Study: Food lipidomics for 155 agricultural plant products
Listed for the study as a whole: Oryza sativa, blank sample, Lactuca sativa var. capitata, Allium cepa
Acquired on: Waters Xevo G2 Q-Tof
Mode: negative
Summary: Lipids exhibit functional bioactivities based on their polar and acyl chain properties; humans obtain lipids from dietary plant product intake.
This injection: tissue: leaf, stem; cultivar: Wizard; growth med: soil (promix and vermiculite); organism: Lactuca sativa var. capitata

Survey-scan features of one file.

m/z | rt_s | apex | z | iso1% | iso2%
669.450 | 364 | 3.0e2 | - | - | -
142.880 | 364 | 2.5e2 | - | - | -
868.621 | 364 | 2.6e2 | - | - | -
1521.107 | 364 | 1.7e2 | - | - | -
693.443 | 365 | 4.4e2 | - | - | -
1071.727 | 365 | 2.3e2 | - | - | -
912.693 | 365 | 1.7e2 | - | - | -
666.637 | 366 | 6.6e2 | - | - | -
872.561 | 366 | 3.8e2 | - | - | -
123.059 | 366 | 3.2e2 | - | - | -
137.009 | 366 | 2.0e2 | - | - | -
197.808 | 366 | 2.9e2 | - | - | -
696.656 | 366 | 1.8e2 | - | - | -
134.039 | 367 | 3.2e2 | - | - | -
704.611 | 367 | 6.0e2 | - | - | -
742.651 | 367 | 3.7e2 | - | - | -
884.673 | 367 | 2.8e2 | - | - | -
900.647 | 367 | 1.6e2 | - | - | -
730.643 | 368 | 4.7e2 | - | - | -
130.042 | 368 | 1.7e2 | - | - | -
144.883 | 368 | 2.8e2 | - | - | -
672.463 | 368 | 2.6e2 | - | - | -
814.557 | 368 | 1.6e2 | - | - | -
937.544 | 368 | 5.4e2 | - | - | -
320.722 | 368 | 2.7e2 | - | - | -
911.612 | 368 | 2.6e2 | - | - | -
900.689 | 368 | 2.6e2 | - | - | -
888.653 | 369 | 1.9e2 | - | - | -
589.509 | 370 | 6.2e2 | 1 | 50 | -
873.681 | 370 | 5.9e2 | 1 | 66 | -
505.461 | 370 | 3.8e2 | - | - | -
741.631 | 370 | 3.3e2 | - | - | -
798.674 | 370 | 3.3e2 | - | - | -
748.622 | 370 | 1.6e2 | - | - | -
773.664 | 371 | 5.9e2 | - | - | -
762.578 | 371 | 3.2e2 | - | - | -
741.640 | 371 | 2.4e2 | - | - | -
795.675 | 371 | 2.1e2 | - | - | -
726.656 | 371 | 1.7e2 | - | - | -
1006.756 | 371 | 2.6e2 | - | - | -
715.618 | 372 | 2.4e2 | - | - | -
898.688 | 373 | 5.9e2 | - | - | -
761.592 | 373 | 4.4e2 | - | - | -
796.684 | 373 | 1.9e2 | - | - | -
1127.741 | 373 | 6.4e2 | - | - | -
1032.763 | 374 | 4.6e2 | - | - | -
992.756 | 374 | 4.1e2 | - | - | -
991.740 | 374 | 3.6e2 | - | - | -
911.671 | 374 | 3.1e2 | - | - | -
808.606 | 374 | 2.8e2 | - | - | -
900.669 | 374 | 2.3e2 | - | - | -
794.657 | 374 | 3.8e2 | - | - | -
944.738 | 374 | 6.0e2 | 1 | 52 | -
1128.733 | 374 | 3.4e2 | - | - | -
142.881 | 374 | 3.3e2 | - | - | -
938.524 | 374 | 3.1e2 | - | - | -
714.625 | 374 | 2.7e2 | - | - | -
670.462 | 374 | 1.6e2 | - | - | -
897.674 | 374 | 4.3e2 | - | - | -
195.812 | 374 | 2.8e2 | - | - | -
924.701 | 374 | 2.4e2 | - | - | -
997.692 | 374 | 2.2e2 | - | - | -
1092.758 | 374 | 2.0e2 | - | - | -
148.054 | 374 | 1.6e2 | - | - | -
841.650 | 375 | 4.2e2 | 1 | 79 | -
911.691 | 375 | 3.8e2 | - | - | -
935.716 | 375 | 3.3e2 | - | - | -
1004.737 | 375 | 2.1e2 | - | - | -
694.455 | 375 | 3.4e2 | - | - | -
807.615 | 375 | 2.0e2 | - | - | -
887.683 | 375 | 6.7e2 | - | - | -
888.669 | 375 | 4.3e2 | - | - | -
764.605 | 375 | 3.5e2 | - | - | -
1098.750 | 375 | 3.2e2 | - | - | -
1101.747 | 375 | 3.2e2 | - | - | -
895.657 | 375 | 2.1e2 | - | - | -
1066.731 | 375 | 1.6e2 | - | - | -
903.669 | 376 | 3.3e2 | - | - | -
931.676 | 376 | 2.4e2 | - | - | -
515.497 | 376 | 2.3e2 | - | - | -
123.058 | 376 | 2.3e2 | - | - | -
872.651 | 376 | 4.5e2 | - | - | -
902.672 | 376 | 3.9e2 | - | - | -
130.041 | 376 | 1.8e2 | - | - | -
877.654 | 377 | 4.6e2 | - | - | -
825.627 | 377 | 1.7e2 | - | - | -
122.033 | 377 | 1.7e2 | - | - | -
672.469 | 377 | 6.0e2 | - | - | -
1067.736 | 377 | 1.7e2 | - | - | -
899.682 | 377 | 2.0e2 | - | - | -
843.580 | 377 | 2.0e2 | - | - | -
696.469 | 378 | 6.7e2 | - | - | -
1055.775 | 378 | 6.4e2 | 1 | 78 | -
160.842 | 378 | 2.1e2 | - | - | -
859.654 | 378 | 2.0e2 | - | - | -
197.808 | 378 | 4.5e2 | - | - | -
926.649 | 378 | 3.5e2 | - | - | -
123.055 | 378 | 3.2e2 | - | - | -
670.458 | 378 | 2.8e2 | - | - | -
900.685 | 378 | 2.1e2 | - | - | -
814.559 | 378 | 1.6e2 | - | - | -
980.757 | 378 | 1.8e2 | - | - | -
1048.727 | 379 | 5.2e2 | - | - | -
905.674 | 379 | 2.4e2 | - | - | -
1055.788 | 379 | 3.8e2 | - | - | -
861.673 | 379 | 3.6e2 | - | - | -
201.956 | 379 | 1.7e2 | - | - | -
199.801 | 379 | 1.6e2 | - | - | -
195.809 | 379 | 3.4e2 | - | - | -
868.618 | 379 | 2.7e2 | - | - | -
142.884 | 379 | 2.0e2 | - | - | -
842.585 | 379 | 5.9e2 | - | - | -
916.678 | 379 | 3.8e2 | - | - | -
726.553 | 379 | 2.1e2 | - | - | -
1441.933 | 380 | 3.3e2 | - | - | -
1074.746 | 380 | 2.8e2 | 1 | 103 | -
951.518 | 380 | 2.4e2 | - | - | -
775.668 | 380 | 2.2e2 | - | - | -
692.439 | 380 | 1.6e2 | - | - | -
938.537 | 380 | 3.9e2 | - | - | -
888.667 | 380 | 2.7e2 | - | - | -
913.695 | 380 | 2.0e2 | - | - | -
535.510 | 380 | 1.5e2 | - | - | -
694.468 | 380 | 3.8e2 | - | - | -
904.656 | 380 | 3.0e2 | - | - | -
829.652 | 380 | 2.8e2 | - | - | -
523.504 | 380 | 2.6e2 | - | - | -
756.447 | 380 | 1.7e2 | - | - | -
901.687 | 380 | 3.6e2 | - | - | -
803.563 | 380 | 2.9e2 | - | - | -
793.435 | 380 | 1.9e2 | - | - | -
718.632 | 380 | 1.7e2 | - | - | -
716.628 | 381 | 5.2e2 | - | - | -
727.678 | 381 | 5.0e2 | - | - | -
142.883 | 381 | 4.4e2 | - | - | -
912.682 | 381 | 3.4e2 | - | - | -
872.662 | 381 | 3.0e2 | - | - | -
938.626 | 381 | 2.2e2 | - | - | -
199.806 | 381 | 2.1e2 | - | - | -
144.886 | 381 | 2.0e2 | - | - | -
136.047 | 381 | 2.9e2 | - | - | -
814.561 | 381 | 1.6e2 | - | - | -
710.674 | 381 | 4.7e2 | 1 | 59 | -
1056.781 | 381 | 4.0e2 | - | - | -
743.659 | 381 | 2.9e2 | - | - | -
726.565 | 381 | 2.0e2 | - | - | -
808.638 | 381 | 6.1e2 | - | - | -
937.540 | 381 | 4.8e2 | - | - | -
691.434 | 381 | 3.8e2 | - | - | -
197.807 | 381 | 3.4e2 | - | - | -
694.645 | 381 | 2.8e2 | - | - | -
826.636 | 381 | 2.6e2 | - | - | -
940.543 | 381 | 2.2e2 | - | - | -
916.699 | 381 | 1.9e2 | - | - | -
749.643 | 382 | 6.8e2 | - | - | -
871.633 | 382 | 4.1e2 | - | - | -
673.484 | 382 | 3.4e2 | - | - | -
903.664 | 382 | 2.2e2 | - | - | -
670.460 | 382 | 2.0e2 | - | - | -
1082.789 | 382 | 1.8e2 | - | - | -
874.687 | 382 | 1.6e2 | - | - | -
669.445 | 382 | 3.9e2 | - | - | -
144.881 | 382 | 3.3e2 | - | - | -
139.007 | 382 | 2.4e2 | - | - | -
829.643 | 382 | 2.2e2 | - | - | -
826.656 | 382 | 2.1e2 | 1 | 73 | -
791.422 | 382 | 2.1e2 | - | - | -
726.657 | 383 | 4.9e2 | - | - | -
195.808 | 383 | 4.2e2 | - | - | -
1105.760 | 383 | 4.5e2 | - | - | -
127.053 | 383 | 2.3e2 | - | - | -
931.673 | 383 | 2.2e2 | - | - | -
1073.742 | 384 | 3.9e2 | - | - | -
694.441 | 384 | 2.9e2 | - | - | -
842.607 | 384 | 2.7e2 | 1 | 79 | -
1090.734 | 384 | 2.3e2 | - | - | -
691.426 | 384 | 2.2e2 | - | - | -
764.616 | 384 | 2.0e2 | - | - | -
1083.761 | 385 | 3.5e2 | - | - | -
485.286 | 385 | 3.1e2 | - | - | -
1041.735 | 385 | 3.0e2 | - | - | -
768.659 | 385 | 3.0e2 | - | - | -
1125.718 | 385 | 2.4e2 | 1 | 67 | -
322.718 | 385 | 1.8e2 | - | - | -
842.586 | 386 | 4.0e2 | - | - | -
768.675 | 386 | 2.2e2 | - | - | -
1043.716 | 386 | 1.7e2 | - | - | -
672.465 | 386 | 6.7e2 | - | - | -
551.544 | 386 | 3.2e2 | - | - | -
731.635 | 386 | 1.7e2 | - | - | -
1099.769 | 387 | 2.1e2 | - | - | -
1129.764 | 388 | 2.9e2 | - | - | -
904.641 | 388 | 3.0e2 | - | - | -
886.687 | 388 | 1.9e2 | - | - | -
324.714 | 388 | 1.5e2 | - | - | -
873.681 | 388 | 4.3e2 | - | - | -
696.472 | 388 | 4.0e2 | - | - | -
180.841 | 389 | 6.1e2 | - | - | -
762.603 | 389 | 4.2e2 | - | - | -
551.538 | 389 | 2.2e2 | - | - | -
1095.785 | 389 | 2.0e2 | - | - | -
951.522 | 389 | 2.0e2 | - | - | -
1091.735 | 389 | 1.6e2 | 1 | 94 | -
756.658 | 389 | 3.2e2 | - | - | -
616.530 | 389 | 3.0e2 | - | - | -
1442.918 | 389 | 2.7e2 | - | - | -
826.649 | 389 | 2.6e2 | - | - | -
136.052 | 389 | 1.7e2 | - | - | -
885.678 | 389 | 4.2e2 | - | - | -
843.584 | 389 | 3.2e2 | - | - | -
791.408 | 389 | 2.3e2 | - | - | -
1131.741 | 389 | 2.2e2 | - | - | -
142.882 | 389 | 2.2e2 | - | - | -
110.035 | 389 | 1.8e2 | - | - | -
199.801 | 389 | 1.6e2 | - | - | -
1067.736 | 389 | 1.6e2 | - | - | -
764.610 | 390 | 5.3e2 | - | - | -
1129.745 | 390 | 4.4e2 | - | - | -
692.445 | 390 | 2.0e2 | - | - | -
765.616 | 390 | 5.2e2 | - | - | -
1444.945 | 390 | 1.7e2 | - | - | -
699.495 | 390 | 2.1e2 | - | - | -
197.809 | 390 | 3.7e2 | - | - | -
148.052 | 390 | 3.4e2 | - | - | -
182.837 | 390 | 1.7e2 | - | - | -
195.809 | 391 | 4.5e2 | - | - | -
1130.770 | 391 | 2.7e2 | - | - | -
738.669 | 391 | 3.7e2 | - | - | -
673.472 | 391 | 2.5e2 | - | - | -
125.033 | 391 | 2.3e2 | - | - | -
899.678 | 391 | 6.1e2 | - | - | -
929.698 | 391 | 2.5e2 | - | - | -
616.541 | 391 | 3.6e2 | - | - | -
195.816 | 391 | 2.6e2 | - | - | -
881.688 | 391 | 1.9e2 | - | - | -
124.049 | 391 | 1.8e2 | - | - | -
915.694 | 392 | 4.6e2 | - | - | -
769.433 | 392 | 2.6e2 | - | - | -
900.693 | 392 | 2.0e2 | - | - | -
743.494 | 392 | 1.6e2 | - | - | -
698.475 | 392 | 2.6e2 | - | - | -
908.702 | 392 | 1.7e2 | - | - | -
1058.827 | 392 | 2.3e2 | - | - | -
127.052 | 392 | 1.6e2 | - | - | -
845.697 | 392 | 6.8e2 | - | - | -
694.466 | 392 | 3.5e2 | - | - | -
672.473 | 393 | 4.7e2 | - | - | -
139.012 | 393 | 2.9e2 | - | - | -
794.432 | 393 | 2.0e2 | - | - | -
1033.794 | 393 | 5.3e2 | - | - | -
856.668 | 393 | 3.1e2 | - | - | -
142.882 | 393 | 3.1e2 | - | - | -
1057.777 | 393 | 2.9e2 | - | - | -
757.665 | 393 | 2.5e2 | - | - | -
886.677 | 393 | 2.2e2 | - | - | -
187.943 | 393 | 1.9e2 | - | - | -
819.537 | 393 | 1.9e2 | - | - | -
938.537 | 393 | 6.0e2 | 1 | 28 | -
951.517 | 393 | 2.8e2 | - | - | -
691.430 | 393 | 2.3e2 | - | - | -
180.841 | 393 | 5.5e2 | - | - | -
1057.804 | 393 | 5.4e2 | - | - | -
137.008 | 393 | 4.0e2 | - | - | -
793.436 | 393 | 2.6e2 | - | - | -
833.502 | 393 | 1.6e2 | - | - | -
669.455 | 394 | 6.2e2 | - | - | -
106.043 | 394 | 2.3e2 | - | - | -
940.534 | 394 | 2.0e2 | - | - | -
763.602 | 394 | 5.4e2 | - | - | -
534.497 | 394 | 5.3e2 | - | - | -
587.506 | 394 | 2.9e2 | - | - | -
517.538 | 394 | 2.0e2 | - | - | -
182.839 | 394 | 1.9e2 | - | - | -
669.445 | 394 | 6.1e2 | - | - | -
696.482 | 394 | 4.0e2 | - | - | -
430.631 | 394 | 2.1e2 | - | - | -
320.722 | 394 | 1.8e2 | - | - | -
1059.766 | 395 | 6.7e2 | - | - | -
855.656 | 395 | 5.2e2 | - | - | -
1005.763 | 395 | 5.0e2 | - | - | -
792.645 | 395 | 2.2e2 | - | - | -
889.661 | 395 | 1.9e2 | - | - | -
915.685 | 395 | 5.6e2 | 1 | 49 | -
730.646 | 395 | 4.2e2 | - | - | -
136.047 | 395 | 1.6e2 | - | - | -
1442.902 | 395 | 3.0e2 | - | - | -
732.648 | 395 | 2.7e2 | - | - | -
1057.786 | 395 | 6.3e2 | 1 | 74 | -
670.446 | 395 | 4.0e2 | - | - | -
546.500 | 395 | 3.5e2 | - | - | -
1049.767 | 395 | 1.8e2 | - | - | -
195.811 | 396 | 2.8e2 | - | - | -
826.549 | 396 | 2.2e2 | - | - | -
855.683 | 396 | 1.6e2 | - | - | -
757.676 | 396 | 5.8e2 | - | - | -
877.678 | 396 | 3.6e2 | - | - | -
769.434 | 396 | 3.4e2 | - | - | -
757.662 | 397 | 5.9e2 | - | - | -
197.810 | 397 | 5.7e2 | - | - | -
134.034 | 397 | 2.4e2 | - | - | -
1445.924 | 397 | 4.9e2 | - | - | -
742.673 | 397 | 2.2e2 | - | - | -
929.712 | 397 | 2.1e2 | - | - | -
731.649 | 397 | 1.6e2 | - | - | -
669.453 | 397 | 6.0e2 | - | - | -
938.531 | 397 | 4.6e2 | - | - | -
322.712 | 397 | 2.2e2 | - | - | -
1020.775 | 397 | 2.0e2 | - | - | -
691.437 | 397 | 1.8e2 | - | - | -
543.541 | 398 | 5.8e2 | - | - | -
842.595 | 398 | 5.7e2 | 1 | 44 | -
877.668 | 398 | 5.1e2 | - | - | -
758.668 | 398 | 3.0e2 | - | - | -
799.668 | 398 | 2.5e2 | - | - | -
148.049 | 398 | 2.0e2 | - | - | -
793.434 | 398 | 2.0e2 | - | - | -
617.555 | 398 | 3.2e2 | - | - | -
904.702 | 398 | 2.6e2 | - | - | -
951.512 | 398 | 2.4e2 | - | - | -
752.680 | 398 | 1.8e2 | - | - | -
107.023 | 398 | 1.6e2 | - | - | -
617.543 | 398 | 4.0e2 | - | - | -
1019.768 | 398 | 2.5e2 | - | - | -
199.803 | 399 | 2.2e2 | - | - | -
834.659 | 399 | 1.6e2 | - | - | -
137.031 | 400 | 1.8e2 | - | - | -
534.491 | 400 | 6.2e2 | 1 | 27 | -
697.474 | 400 | 3.9e2 | - | - | -
916.689 | 400 | 2.8e2 | - | - | -
879.646 | 400 | 1.8e2 | - | - | -
939.523 | 400 | 3.6e2 | - | - | -
123.056 | 400 | 1.7e2 | - | - | -
1005.770 | 400 | 2.3e2 | - | - | -
1057.781 | 400 | 2.3e2 | - | - | -
1541.929 | 400 | 2.2e2 | - | - | -
142.886 | 401 | 3.5e2 | - | - | -
1086.785 | 401 | 2.3e2 | - | - | -
763.605 | 401 | 2.0e2 | - | - | -
485.290 | 401 | 1.6e2 | - | - | -
775.668 | 401 | 1.6e2 | - | - | -
783.688 | 401 | 3.9e2 | 1 | 52 | -
834.671 | 401 | 3.5e2 | - | - | -
802.561 | 401 | 2.4e2 | - | - | -
938.529 | 401 | 5.1e2 | - | - | -
561.527 | 401 | 2.6e2 | - | - | -
320.718 | 401 | 2.6e2 | - | - | -
136.052 | 401 | 2.2e2 | - | - | -
917.703 | 401 | 3.2e2 | - | - | -
915.716 | 401 | 2.7e2 | - | - | -
699.499 | 401 | 1.9e2 | - | - | -
1442.914 | 402 | 2.8e2 | - | - | -
134.035 | 402 | 1.8e2 | - | - | -
535.505 | 402 | 1.7e2 | - | - | -
938.539 | 402 | 4.4e2 | - | - | -
937.519 | 402 | 3.6e2 | - | - | -
672.477 | 402 | 3.6e2 | - | - | -
791.410 | 402 | 2.2e2 | - | - | -
783.702 | 402 | 1.9e2 | - | - | -
137.011 | 402 | 3.0e2 | - | - | -
1465.904 | 402 | 2.0e2 | - | - | -
1542.919 | 402 | 1.8e2 | - | - | -
1008.785 | 403 | 6.1e2 | 1 | 59 | -
670.450 | 403 | 3.0e2 | - | - | -
130.039 | 403 | 2.5e2 | - | - | -
451.445 | 403 | 3.8e2 | - | - | -
691.431 | 403 | 3.9e2 | - | - | -
669.455 | 403 | 6.8e2 | - | - | -
322.712 | 403 | 5.3e2 | - | - | -
543.530 | 403 | 2.8e2 | - | - | -
870.616 | 404 | 6.5e2 | - | - | -
843.598 | 404 | 2.7e2 | - | - | -
793.434 | 404 | 2.2e2 | - | - | -
138.026 | 404 | 2.1e2 | - | - | -
106.039 | 404 | 3.6e2 | - | - | -
696.470 | 405 | 5.9e2 | - | - | -
801.548 | 405 | 1.7e2 | - | - | -
1446.946 | 405 | 3.7e2 | - | - | -
914.705 | 405 | 2.4e2 | - | - | -
870.629 | 405 | 4.5e2 | - | - | -
802.557 | 405 | 2.8e2 | - | - | -
800.538 | 405 | 2.0e2 | - | - | -
849.595 | 405 | 1.7e2 | - | - | -
542.539 | 406 | 4.0e2 | - | - | -
848.619 | 406 | 2.5e2 | - | - | -
913.708 | 406 | 2.2e2 | - | - | -
1005.767 | 406 | 2.8e2 | - | - | -
951.526 | 406 | 2.0e2 | - | - | -
162.841 | 406 | 1.6e2 | - | - | -
937.530 | 406 | 6.2e2 | - | - | -
534.489 | 406 | 6.1e2 | - | - | -
697.485 | 406 | 3.3e2 | - | - | -
1441.918 | 406 | 3.2e2 | - | - | -
734.462 | 407 | 2.2e2 | - | - | -
1132.772 | 407 | 1.6e2 | - | - | -
938.554 | 407 | 5.4e2 | - | - | -
673.480 | 407 | 3.2e2 | - | - | -
670.460 | 407 | 2.8e2 | - | - | -
914.687 | 407 | 3.3e2 | - | - | -
871.638 | 407 | 2.8e2 | - | - | -
916.695 | 407 | 2.0e2 | - | - | -
